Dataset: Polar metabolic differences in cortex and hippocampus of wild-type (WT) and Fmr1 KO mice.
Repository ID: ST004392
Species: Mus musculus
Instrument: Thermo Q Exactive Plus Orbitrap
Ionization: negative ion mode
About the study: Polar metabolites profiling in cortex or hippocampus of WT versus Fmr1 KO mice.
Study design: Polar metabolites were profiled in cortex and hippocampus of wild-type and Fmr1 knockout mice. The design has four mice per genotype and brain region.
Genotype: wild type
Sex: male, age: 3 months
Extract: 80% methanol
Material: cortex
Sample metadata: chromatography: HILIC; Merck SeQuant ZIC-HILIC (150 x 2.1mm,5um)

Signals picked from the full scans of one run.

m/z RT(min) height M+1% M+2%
315.034 5.23 1.6e5 - -
346.119 5.23 8.5e4 24 -
199.133 5.23 4.6e4 - -
360.072 5.23 3.7e4 - -
275.040 5.23 3.1e4 - -
451.073 5.23 4.5e4 18 -
88.996 5.25 2.2e5 - -
71.012 5.25 2.1e5 - -
89.014 5.25 1.6e5 - -
116.034 5.25 1.1e5 - -
309.026 5.25 9.9e4 18 26
318.082 5.25 4.6e4 - -
162.022 5.25 4.3e4 - -
175.011 5.25 3.7e4 - -
99.007 5.25 3.7e4 - -
324.075 5.25 3.6e4 - -
247.045 5.25 3.5e4 - -
97.149 5.25 3.4e4 - -
186.958 5.25 3.3e4 - -
173.117 5.25 3.2e4 - -
351.113 5.25 3.1e4 - -
145.051 5.27 1.8e5 - -
136.027 5.27 1.6e5 - -
197.005 5.27 9.8e4 - -
172.986 5.27 9.3e4 - -
131.035 5.27 7.3e4 - -
337.016 5.27 6.4e4 - -
244.130 5.27 5.0e4 - -
220.008 5.27 4.4e4 - -
223.028 5.27 4.1e4 - -
330.131 5.27 3.3e4 - -
473.055 5.27 3.3e4 - -
298.990 5.28 9.4e4 - -
364.107 5.28 7.6e4 - -
121.028 5.30 3.0e5 - -
258.079 5.30 7.9e4 - -
172.061 5.30 6.3e4 - -
348.953 5.30 6.1e4 - -
258.921 5.30 5.0e4 - -
281.126 5.30 4.4e4 - -
916.472 5.30 4.4e4 - -
203.103 5.32 1.1e5 - -
329.037 5.32 6.8e4 - -
326.082 5.32 3.6e4 - -
92.031 5.32 3.4e4 - -
199.072 5.32 3.2e4 - -
129.018 5.35 2.0e5 - -
686.142 5.35 1.9e5 - -
342.567 5.35 1.3e5 - -
223.039 5.35 1.2e5 - -
272.973 5.35 8.5e4 - -
114.023 5.35 7.0e4 - -
294.179 5.35 3.8e4 - -
115.020 5.37 2.7e5 - -
287.990 5.37 1.8e5 - -
217.035 5.37 1.0e5 - -
189.131 5.37 5.8e4 - -
290.983 5.37 5.2e4 - -
481.161 5.37 4.5e4 - -
919.487 5.37 3.8e4 - -
72.992 5.37 3.5e4 - -
269.979 5.39 2.7e5 - -
71.012 5.39 2.5e5 - -
131.035 5.39 1.9e5 - -
171.067 5.39 1.7e5 - -
120.056 5.39 1.4e5 - -
271.975 5.39 1.3e5 23 -
121.051 5.39 1.3e5 - -
157.051 5.39 1.2e5 - -
192.001 5.39 9.1e4 - -
289.986 5.39 5.8e4 - -
228.089 5.39 5.3e4 - -
133.030 5.39 5.3e4 - -
225.089 5.39 5.3e4 - -
687.145 5.39 4.9e4 - -
97.149 5.39 4.3e4 - -
267.110 5.39 4.0e4 - -
99.008 5.39 3.6e4 - -
925.718 5.39 3.6e4 - -
425.094 5.40 1.5e5 25 4
89.032 5.42 2.7e5 - -
193.071 5.42 1.2e5 - -
291.090 5.42 5.3e4 32 -
135.944 5.42 5.0e4 - -
226.968 5.42 4.4e4 - -
252.965 5.42 3.8e4 - -
387.077 5.42 3.6e4 12 -
366.964 5.42 3.5e4 - -
447.076 5.42 4.1e4 - -
129.018 5.44 2.2e5 - -
187.033 5.44 1.4e5 - -
289.038 5.44 4.2e4 - -
92.031 5.44 3.7e4 - -
192.997 5.46 2.8e5 - -
89.015 5.46 2.7e5 - -
204.087 5.46 2.1e5 - -
89.028 5.46 1.8e5 - -
372.105 5.47 4.3e4 15 -
235.039 5.49 1.9e5 - -
135.044 5.49 3.5e4 - -
